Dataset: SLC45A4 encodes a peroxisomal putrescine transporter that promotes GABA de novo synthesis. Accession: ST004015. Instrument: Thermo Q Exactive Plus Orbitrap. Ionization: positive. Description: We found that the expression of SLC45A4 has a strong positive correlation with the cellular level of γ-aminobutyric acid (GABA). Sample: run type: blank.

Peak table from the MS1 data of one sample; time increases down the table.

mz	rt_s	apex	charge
84.064	255	2.4e4	-
114.066	255	2.2e4	-
153.091	255	2.5e4	-
164.115	255	2.3e4	-
198.148	255	2.2e4	-
140.999	255	2.1e4	-
188.175	256	2.9e4	-
264.180	256	2.7e4	-
184.024	256	2.6e4	-
294.206	256	2.2e4	-
286.248	256	2.2e4	-
340.020	256	2.7e4	-
447.346	256	2.6e4	-
240.998	256	2.4e4	-
307.062	256	2.1e4	-
222.112	257	3.1e4	-
249.206	257	2.6e4	-
112.076	257	2.3e4	-
203.223	257	2.6e4	-
186.148	257	2.5e4	-
240.027	257	2.4e4	-
221.138	257	2.2e4	-
316.320	258	2.5e4	-
185.117	258	2.5e4	-
420.318	258	2.4e4	-
197.157	258	2.3e4	-
480.978	258	2.3e4	-
404.993	258	2.2e4	-
203.032	258	2.1e4	-
210.148	258	2.9e4	-
318.190	258	2.1e4	-
95.086	259	2.5e4	-
141.091	259	2.5e4	-
182.138	259	2.5e4	-
307.247	259	2.3e4	-
224.128	259	2.2e4	-
165.102	259	2.5e4	-
339.970	260	2.3e4	-
109.101	260	2.2e4	-
207.078	260	2.1e4	-
337.983	260	2.5e4	-
167.154	260	2.4e4	-
227.164	261	2.2e4	-
200.164	261	2.3e4	-
154.123	261	2.2e4	-
142.006	261	2.2e4	-
134.081	261	2.8e4	-
230.175	261	2.1e4	-
162.005	261	2.1e4	-
91.055	262	2.5e4	-
240.975	262	2.5e4	-
264.976	262	2.4e4	-
90.055	262	2.3e4	-
198.148	262	2.6e4	-
286.201	262	2.3e4	-
180.102	262	2.3e4	-
165.102	262	2.1e4	-
203.032	263	2.9e4	-
167.118	263	2.5e4	-
404.992	263	2.1e4	-
350.326	264	2.1e4	-
203.223	264	2.4e4	-
162.005	264	2.3e4	-
195.044	264	2.2e4	-
141.138	264	2.2e4	-
97.065	264	2.1e4	-
240.027	265	2.4e4	-
226.047	265	2.2e4	-
422.289	266	2.6e4	-
194.153	266	2.9e4	-
340.020	267	2.8e4	-
257.099	267	2.7e4	-
218.138	267	2.2e4	-
95.086	267	2.1e4	-
284.294	267	2.6e4	-
312.362	267	2.5e4	-
88.051	268	2.4e4	-
164.115	268	2.6e4	-
403.232	268	2.5e4	-
300.965	268	2.4e4	-
246.170	268	2.8e4	-
140.107	268	2.5e4	-
382.256	268	2.1e4	-
480.978	269	2.6e4	-
248.169	269	2.1e4	-
256.263	269	2.5e4	-
339.970	269	2.5e4	-
144.175	270	2.4e4	-
181.169	270	2.2e4	-
168.138	270	2.8e4	-
200.164	270	2.3e4	-
90.055	270	2.2e4	-
301.983	271	2.4e4	-
102.055	271	2.4e4	-
350.326	271	2.2e4	-
240.998	271	2.1e4	-
404.992	271	2.1e4	-
324.237	271	2.9e4	-
181.982	271	2.5e4	-
114.066	271	2.5e4	-
198.148	272	2.7e4	-
237.978	272	2.5e4	-
111.055	273	2.5e4	-
464.372	273	2.1e4	-
127.123	273	2.1e4	-
95.086	273	2.2e4	-
241.973	273	2.2e4	-
229.235	274	3.1e4	-
91.055	274	2.3e4	-
422.289	274	2.1e4	-
182.138	274	2.1e4	-
84.064	274	3.1e4	-
308.206	274	2.6e4	-
161.096	274	2.1e4	-
197.157	274	2.1e4	-
109.101	275	2.4e4	-
338.218	275	2.2e4	-
403.232	275	2.1e4	-
137.025	275	2.1e4	-
140.107	275	2.9e4	-
82.053	275	2.7e4	-
129.018	275	2.7e4	-
195.044	275	2.6e4	-
340.020	275	2.6e4	-
75.100	275	2.5e4	-
326.998	275	2.3e4	-
176.023	276	2.6e4	-
154.122	276	2.2e4	-
230.175	276	2.2e4	-
238.180	276	2.8e4	-
245.042	276	2.8e4	-
337.983	276	2.5e4	-
388.253	276	2.2e4	-
404.992	276	2.6e4	-
112.076	276	2.5e4	-
142.006	276	2.1e4	-
414.953	277	2.7e4	-
222.112	277	2.6e4	-
237.196	277	2.6e4	-
203.223	277	2.6e4	-
144.102	277	2.2e4	-
312.362	277	2.1e4	-
95.061	277	2.2e4	-
203.032	278	2.3e4	-
75.100	278	2.1e4	-
184.024	278	2.3e4	-
141.091	278	2.2e4	-
218.138	278	2.2e4	-
282.190	279	2.3e4	-
284.294	279	2.2e4	-
150.063	279	2.2e4	-
200.164	280	2.5e4	-
226.072	280	2.2e4	-
209.052	281	3.5e4	-
401.206	281	2.6e4	-
307.247	281	2.3e4	-
230.175	281	2.1e4	-
181.982	281	2.5e4	-
264.976	282	2.8e4	-
82.053	282	2.6e4	-
257.099	282	2.2e4	-
75.100	282	2.2e4	-
180.102	283	2.4e4	-
294.206	283	2.5e4	-
326.998	283	2.5e4	-
95.086	283	2.3e4	-
309.282	283	3.0e4	-
403.232	284	2.5e4	-
144.102	284	2.4e4	-
218.138	284	2.2e4	-
167.154	284	2.1e4	-
384.325	284	2.4e4	-
301.983	284	2.3e4	-
224.127	284	2.3e4	-
144.032	284	2.1e4	-
102.055	284	2.5e4	-
84.064	284	2.3e4	-
141.091	284	2.2e4	-
327.349	285	2.8e4	-
91.055	285	2.8e4	-
300.965	285	2.5e4	-
420.318	286	2.3e4	-
202.013	286	3.5e4	-
185.045	286	2.8e4	-
240.998	286	2.3e4	-
254.159	287	3.7e4	-
176.023	287	3.2e4	-
111.055	287	2.7e4	-
209.101	287	2.3e4	-
88.051	287	2.7e4	-
246.169	287	2.6e4	-
114.066	288	2.3e4	-
340.020	288	2.3e4	-
141.138	288	2.3e4	-
324.041	288	2.1e4	-
203.032	288	2.5e4	-
144.175	288	2.2e4	-
237.978	288	2.2e4	-
165.102	289	2.2e4	-
142.006	289	2.1e4	-
350.326	289	2.4e4	-
480.978	289	2.2e4	-
307.247	289	2.4e4	-
84.064	290	2.5e4	-
338.868	290	2.3e4	-
327.349	290	3.0e4	-
153.091	290	2.4e4	-
382.256	290	2.1e4	-
154.122	291	2.2e4	-
226.047	291	2.4e4	-
194.153	292	2.4e4	-
134.081	293	2.9e4	-
316.226	293	2.8e4	-
97.065	293	2.5e4	-
204.102	293	2.4e4	-
180.102	293	2.3e4	-
264.976	294	2.6e4	-
422.289	294	2.4e4	-
184.024	294	2.3e4	-
162.969	295	2.8e4	-
203.223	295	2.1e4	-
101.108	295	2.3e4	-
165.102	295	2.1e4	-
417.376	295	2.1e4	-
245.042	296	2.1e4	-
164.115	296	2.7e4	-
372.318	297	3.0e4	-
112.076	297	2.7e4	-
90.055	297	2.4e4	-
176.023	297	2.1e4	-
161.096	297	2.9e4	-
140.107	297	2.8e4	-
222.148	298	2.1e4	-
304.299	298	2.2e4	-
84.064	298	2.1e4	-
264.976	298	2.2e4	-
307.247	299	2.5e4	-
177.148	299	2.2e4	-
215.157	299	2.8e4	-
166.107	299	2.2e4	-
306.299	300	2.3e4	-
388.253	300	2.4e4	-
169.122	301	2.6e4	-
316.125	301	3.3e4	-
80.050	302	3.4e4	-
420.318	302	2.3e4	-
151.123	302	2.2e4	-
214.180	302	3.3e4	-
129.018	302	2.6e4	-
408.229	302	2.2e4	-
417.376	303	2.5e4	-
161.096	303	2.1e4	-
327.349	303	3.3e4	-
264.975	304	2.2e4	-
289.292	304	3.1e4	-
312.362	304	2.9e4	-
118.068	304	2.3e4	-
95.061	304	2.1e4	-
101.108	305	2.4e4	-
197.157	305	2.1e4	-
227.183	305	2.9e4	-
227.164	305	2.6e4	-
202.143	306	2.8e4	-
218.138	306	2.6e4	-
294.191	306	2.2e4	-
382.256	307	2.4e4	-
248.169	307	2.4e4	-
323.870	307	2.2e4	-
267.195	307	3.5e4	-
464.372	307	3.2e4	-
256.263	307	2.6e4	-
322.294	307	2.4e4	-
82.053	308	2.3e4	-
257.099	308	3.1e4	-
194.153	308	2.9e4	-
167.118	308	2.7e4	-
307.247	308	2.5e4	-
403.232	308	2.4e4	-
247.153	309	3.1e4	-
198.148	309	2.8e4	-
312.252	309	2.4e4	-
215.157	309	2.8e4	-
102.034	309	2.3e4	-
177.148	309	2.4e4	-
326.377	309	2.2e4	-
95.086	310	2.6e4	-
210.133	310	3.9e4	-
309.282	310	3.4e4	-
437.345	311	3.9e4	-
181.133	311	3.5e4	-
201.975	311	3.1e4	-
98.060	311	3.0e4	-
384.325	311	3.1e4	-
250.177	311	3.1e4	-
88.051	311	2.5e4	-
230.175	311	2.4e4	-
447.346	311	2.1e4	-
296.170	311	3.1e4	-
183.101	311	3.0e4	-
222.148	311	2.3e4	-
141.091	311	2.2e4	-
338.868	311	2.2e4	-
322.258	312	3.5e4	-
266.196	312	3.3e4	-
155.106	312	3.0e4	-
316.320	312	2.8e4	-
408.229	312	2.2e4	-
173.128	312	2.1e4	-
249.169	312	3.5e4	-
141.066	312	3.2e4	-
324.237	312	2.8e4	-
183.078	312	2.8e4	-
403.232	312	2.4e4	-
149.013	312	4.9e4	-
323.189	312	3.4e4	-
142.086	312	3.2e4	-
109.101	312	3.0e4	-
180.102	312	3.0e4	-
294.191	312	2.1e4	-
152.070	313	2.1e4	-
169.097	313	2.1e4	-
168.138	313	3.1e4	-
144.102	313	3.0e4	-
97.065	313	2.8e4	-
169.122	313	2.6e4	-
254.175	313	2.3e4	-
204.102	313	2.3e4	-
235.169	313	2.2e4	-
154.086	313	2.1e4	-
238.180	314	3.4e4	-
150.063	314	3.0e4	-
218.138	314	2.7e4	-
151.011	314	2.4e4	-
221.138	314	2.3e4	-
448.289	314	3.5e4	-
227.211	314	3.3e4	-
246.169	314	3.3e4	-
183.112	314	2.5e4	-
324.216	314	4.1e4	-
249.205	314	3.6e4	-
247.884	314	3.4e4	-
201.204	314	3.0e4	-
128.071	314	3.0e4	-
107.070	314	2.8e4	-
350.217	314	2.8e4	-
372.065	314	2.8e4	-
282.191	314	2.7e4	-
181.169	314	2.6e4	-
323.920	314	2.6e4	-
350.326	314	2.6e4	-
120.102	314	2.5e4	-
254.159	314	2.4e4	-
331.001	315	3.8e4	-
180.159	315	2.9e4	-
239.204	315	2.8e4	-
308.206	315	2.8e4	-
332.330	315	2.4e4	-
162.091	315	2.3e4	-
312.252	315	2.3e4	-
363.171	315	2.1e4	-
358.200	315	3.9e4	-
237.169	315	3.5e4	-
343.295	315	3.2e4	-
286.201	315	3.1e4	-
374.062	315	3.1e4	-
256.190	315	2.6e4	-
123.081	315	2.6e4	-
211.173	315	2.5e4	-
288.180	315	2.4e4	-
306.299	315	2.4e4	-
224.164	315	2.4e4	-
123.117	315	2.3e4	-
225.109	315	2.1e4	-
285.188	316	4.2e4	-
408.285	316	3.6e4	-
142.122	316	3.4e4	-
186.148	316	3.3e4	-
304.284	316	3.3e4	-
264.180	316	3.1e4	-
185.117	316	2.9e4	-
248.185	316	2.8e4	-
182.081	316	2.8e4	-
560.191	316	2.7e4	-
210.148	316	2.6e4	-
148.097	316	2.5e4	-
290.268	316	2.5e4	-
318.190	316	2.4e4	-
158.190	316	2.4e4	-
220.177	316	2.4e4	-
300.216	316	2.3e4	-
152.128	316	2.2e4	-
230.139	316	2.1e4	-
240.144	316	3.9e4	-
186.185	316	3.4e4	-
184.096	316	3.4e4	-
280.175	316	3.3e4	-
196.118	316	3.3e4	-
324.201	316	3.1e4	-
200.164	316	3.0e4	-
330.263	316	2.8e4	-
